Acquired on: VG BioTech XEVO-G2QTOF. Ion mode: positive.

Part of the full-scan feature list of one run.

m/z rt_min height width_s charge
114.972 13.42 1.5e2 3 -
287.889 13.42 1.5e2 6 -
258.886 13.45 2.8e2 9 -
131.968 13.45 1.8e2 2 -
136.953 13.45 1.5e2 6 -
142.963 13.46 4.6e2 8 -
235.870 13.46 1.6e2 3 -
117.935 13.47 4.9e2 4 -
193.927 13.47 1.7e2 4 -
199.985 13.47 1.6e2 4 -
146.940 13.47 1.4e2 2 -
172.975 13.47 1.4e2 16 -
140.998 13.47 1.3e2 7 -
264.868 13.47 1.2e2 3 -
131.972 13.49 1.8e2 2 -
154.968 13.49 1.6e2 7 -
161.968 13.49 2.0e2 10 -
97.968 13.51 4.4e2 25 -
169.979 13.51 2.1e2 6 -
163.933 13.52 1.8e2 3 -
146.933 13.52 1.6e2 7 -
276.893 13.52 1.3e2 3 -
111.020 13.55 1.6e2 4 -
111.970 13.55 1.4e2 4 -
131.971 13.56 1.5e2 4 -
145.929 13.56 3.1e2 14 -
136.952 13.56 2.2e2 7 -
158.002 13.56 1.8e2 2 -
114.968 13.56 1.6e2 4 -
100.931 13.56 1.4e2 4 -
107.947 13.57 1.5e2 4 -
182.963 13.58 2.8e2 8 -
187.961 13.59 1.9e2 3 -
161.972 13.59 1.7e2 5 -
154.987 13.59 1.6e2 8 -
112.956 13.60 1.2e2 2 -
275.890 13.60 1.2e2 3 -
107.950 13.60 2.6e2 6 -
160.967 13.60 1.3e2 3 -
202.953 13.61 1.2e2 6 -
139.962 13.62 4.2e2 8 -
164.946 13.62 2.1e2 5 -
263.865 13.63 2.0e2 5 -
153.128 13.63 1.3e2 3 -
147.932 13.63 1.4e2 2 -
156.963 13.63 1.3e2 2 -
184.988 13.64 2.6e2 11 -
186.981 13.64 1.4e2 3 -
131.928 13.64 1.3e2 4 -
156.969 13.64 1.8e2 3 -
171.990 13.65 1.5e2 5 -
163.937 13.66 3.8e2 2 -
163.961 13.66 1.4e2 1 -
184.984 13.66 4.1e2 8 -
182.961 13.66 2.6e2 3 -
140.995 13.66 1.4e2 2 -
142.959 13.67 4.1e2 15 -
169.979 13.67 1.2e2 3 -
136.953 13.67 3.2e2 5 -
193.929 13.67 1.6e2 3 -
235.868 13.68 1.4e2 6 -
154.992 13.68 1.3e2 3 -
187.958 13.70 1.5e2 6 -
182.965 13.71 2.4e2 3 -
96.961 13.71 1.2e2 4 -
154.968 13.71 1.8e2 4 -
287.888 13.71 1.3e2 3 -
145.929 13.72 3.1e2 9 -
164.949 13.73 2.8e2 9 -
97.972 13.73 2.4e2 3 -
149.931 13.73 1.2e2 7 -
131.967 13.74 1.2e2 5 -
184.991 13.74 2.0e2 1 -
116.947 13.74 1.6e2 3 -
263.866 13.75 1.9e2 3 -
145.926 13.76 2.3e2 2 -
258.889 13.76 1.9e2 3 -
133.951 13.76 1.6e2 3 -
246.861 13.76 1.5e2 7 -
182.960 13.77 1.6e2 10 -
142.962 13.78 4.1e2 5 -
258.885 13.78 2.6e2 8 -
107.953 13.78 2.9e2 3 -
186.983 13.79 1.3e2 1 -
145.930 13.79 2.7e2 2 -
241.885 13.79 1.3e2 6 -
143.965 13.79 1.2e2 5 -
163.942 13.80 3.7e2 3 -
156.964 13.81 1.8e2 6 -
186.979 13.81 1.5e2 4 -
263.865 13.81 1.3e2 7 -
161.967 13.82 1.6e2 6 -
156.967 13.82 1.4e2 3 -
142.958 13.82 2.6e2 6 -
145.952 13.82 1.7e2 5 -
154.969 13.85 1.2e2 3 -
154.989 13.86 2.2e2 4 -
172.975 13.86 1.4e2 4 -
258.878 13.86 1.3e2 5 -
193.927 13.86 1.2e2 5 -
100.930 13.86 2.1e2 5 -
140.994 13.86 1.9e2 4 -
171.991 13.86 1.5e2 8 -
131.928 13.86 1.2e2 2 -
96.960 13.87 1.5e2 2 -
142.960 13.88 3.8e2 3 -
97.966 13.88 3.5e2 5 -
153.128 13.88 1.2e2 2 -
154.967 13.89 1.4e2 3 -
147.932 13.89 1.4e2 4 -
97.973 13.90 1.6e2 2 -
161.972 13.90 1.4e2 4 -
116.947 13.90 2.6e2 2 -
139.963 13.91 4.8e2 13 -
182.965 13.91 2.1e2 3 -
180.987 13.91 1.2e2 3 -
107.950 13.92 3.7e2 9 -
140.996 13.93 1.2e2 4 -
184.982 13.95 1.9e2 5 -
258.889 13.95 1.9e2 3 -
169.978 13.95 1.6e2 2 -
145.955 13.96 1.8e2 7 -
223.063 13.96 1.4e2 4 -
161.970 13.97 1.3e2 6 -
147.935 13.97 1.2e2 3 -
96.960 13.97 2.1e2 5 -
246.867 13.97 1.6e2 3 -
145.923 13.97 1.6e2 5 -
131.974 13.97 1.2e2 4 -
107.952 14.00 1.9e2 4 -
154.965 14.00 1.9e2 4 -
182.961 14.00 1.8e2 6 -
187.964 14.00 1.7e2 11 -
235.867 14.00 1.4e2 5 -
158.003 14.01 1.2e2 4 -
136.953 14.01 4.2e2 15 -
184.990 14.01 2.0e2 3 -
163.967 14.02 2.3e2 3 -
258.883 14.02 1.4e2 4 -
287.891 14.02 1.2e2 9 -
142.961 14.02 4.1e2 15 -
258.889 14.02 2.1e2 3 -
145.929 14.03 3.7e2 6 -
235.873 14.03 1.1e2 3 -
164.947 14.03 3.1e2 10 -
184.984 14.03 2.6e2 2 -
223.062 14.04 1.3e2 2 -
145.954 14.05 1.2e2 8 -
146.937 14.06 4.8e2 13 -
153.128 14.06 1.6e2 2 -
246.858 14.08 1.3e2 2 -
96.962 14.08 1.2e2 4 -
100.927 14.09 1.2e2 2 -
100.930 14.09 1.6e2 5 -
263.863 14.09 1.2e2 5 -
117.931 14.10 3.2e2 4 -
145.922 14.10 1.3e2 5 -
258.890 14.10 1.2e2 2 -
184.983 14.11 2.6e2 1 -
154.964 14.11 1.2e2 5 -
143.961 14.12 3.0e2 7 -
171.149 14.15 1.4e2 4 -
143.956 14.15 3.8e2 8 -
187.958 14.15 1.5e2 4 -
96.959 14.15 1.4e2 5 -
159.964 14.16 3.1e2 3 -
139.966 14.16 2.2e2 3 -
156.970 14.16 1.2e2 5 -
107.953 14.16 2.2e2 4 -
235.870 14.16 1.9e2 3 -
145.929 14.17 3.8e2 17 -
156.966 14.18 1.9e2 10 -
186.979 14.18 1.3e2 5 -
258.882 14.18 1.2e2 3 -
136.952 14.19 3.4e2 8 -
139.957 14.20 1.3e2 2 -
154.991 14.20 1.1e2 2 -
258.889 14.21 1.8e2 2 -
184.986 14.21 3.1e2 9 -
117.937 14.21 2.8e2 5 -
89.938 14.21 2.0e2 2 -
97.965 14.21 1.8e2 2 -
136.956 14.22 2.3e2 3 -
145.958 14.22 1.6e2 2 -
117.931 14.24 1.9e2 3 -
169.968 14.24 1.2e2 2 -
114.968 14.24 1.1e2 2 -
161.964 14.25 1.4e2 4 -
187.957 14.26 1.7e2 4 1
172.979 14.26 1.6e2 3 -
263.865 14.26 1.4e2 2 -
169.979 14.26 1.2e2 6 -
139.963 14.27 3.8e2 7 -
145.961 14.27 1.3e2 3 -
161.969 14.30 1.7e2 11 -
182.964 14.31 1.8e2 10 -
129.953 14.31 1.4e2 4 -
164.947 14.32 1.9e2 3 -
96.961 14.33 2.6e2 3 -
154.967 14.35 1.5e2 7 -
169.976 14.35 1.2e2 2 -
145.925 14.35 2.3e2 2 -
171.989 14.36 1.2e2 3 -
131.973 14.36 1.1e2 2 -
171.993 14.36 1.4e2 6 -
114.971 14.36 1.2e2 3 -
89.939 14.36 1.2e2 5 -
117.934 14.39 4.5e2 8 -
145.930 14.40 3.4e2 6 -
136.954 14.40 2.0e2 5 -
143.959 14.41 3.5e2 17 -
187.963 14.41 1.7e2 5 -
258.883 14.41 1.6e2 4 -
146.942 14.41 1.6e2 2 -
114.966 14.42 1.1e2 3 -
164.946 14.42 2.2e2 3 -
182.962 14.42 1.8e2 5 -
100.931 14.42 1.5e2 2 -
182.981 14.45 2.8e2 9 -
97.971 14.45 1.4e2 3 -
154.989 14.46 1.2e2 2 -
145.927 14.46 3.6e2 1 -
156.963 14.46 2.4e2 2 -
153.128 14.46 1.4e2 7 -
117.935 14.47 4.2e2 8 -
171.996 14.48 1.6e2 3 -
184.986 14.48 2.1e2 2 -
107.945 14.48 1.2e2 4 -
164.948 14.49 1.9e2 3 -
186.950 14.50 3.4e2 2 1
182.992 14.51 2.4e2 2 -
139.960 14.52 2.5e2 3 -
182.960 14.52 2.0e2 2 -
136.949 14.52 1.2e2 2 -
159.962 14.52 2.8e2 4 -
156.966 14.54 2.2e2 8 -
145.927 14.54 2.6e2 4 -
96.959 14.54 1.7e2 5 -
164.947 14.55 1.5e2 4 -
153.127 14.55 1.5e2 2 -
258.891 14.55 1.2e2 2 -
97.968 14.56 3.3e2 5 -
117.933 14.56 3.4e2 6 -
158.000 14.60 1.4e2 3 -
154.965 14.61 1.4e2 6 -
131.971 14.61 1.2e2 2 -
182.958 14.61 1.3e2 10 -
171.990 14.62 1.8e2 5 -
156.971 14.62 1.5e2 4 -
145.955 14.63 1.2e2 2 -
143.956 14.63 3.2e2 4 -
184.984 14.63 2.0e2 6 -
131.964 14.64 1.4e2 5 -
136.949 14.64 1.2e2 5 -
142.958 14.65 2.3e2 9 -
156.963 14.65 2.2e2 4 -
149.930 14.65 1.5e2 2 -
131.927 14.66 1.2e2 4 -
186.981 14.66 1.3e2 2 -
146.941 14.67 1.3e2 3 -
117.937 14.71 2.6e2 2 -
140.994 14.71 1.5e2 4 -
136.952 14.71 2.2e2 6 -
128.972 14.71 1.2e2 2 -
159.968 14.75 4.9e2 9 -
112.955 14.75 1.4e2 3 -
89.939 14.75 1.3e2 6 -
263.865 14.77 1.2e2 7 -
164.945 14.78 1.5e2 6 -
139.961 14.79 2.7e2 9 -
96.960 14.80 2.2e2 3 -
163.968 14.80 1.4e2 2 -
129.950 14.80 1.1e2 2 -
187.962 14.81 1.6e2 3 -
171.993 14.81 2.1e2 2 -
145.926 14.82 2.6e2 5 -
96.964 14.82 2.1e2 1 -
143.963 14.83 2.5e2 3 -
145.954 14.83 1.7e2 2 -
145.930 14.84 3.1e2 8 -
171.991 14.84 1.9e2 2 -
241.885 14.84 1.7e2 2 -
136.957 14.84 1.2e2 3 -
117.929 14.84 1.7e2 3 -
161.968 14.84 1.6e2 15 -
128.972 14.84 1.3e2 2 -
258.887 14.85 1.6e2 2 -
161.965 14.85 1.4e2 5 -
184.960 14.85 1.2e2 3 -
154.967 14.86 1.3e2 7 -
184.985 14.91 2.2e2 3 -
156.963 14.91 1.6e2 5 -
136.956 14.91 1.2e2 3 -
169.970 14.91 1.2e2 6 -
156.967 14.92 2.1e2 5 -
143.965 14.92 1.2e2 3 -
139.961 14.92 2.7e2 3 -
145.933 14.92 2.1e2 4 -
145.958 14.93 1.4e2 2 -
145.927 14.93 2.5e2 4 -
96.957 14.95 1.3e2 3 -
96.961 14.97 2.8e2 4 -
160.965 14.98 1.2e2 3 -
149.933 14.98 1.2e2 3 -
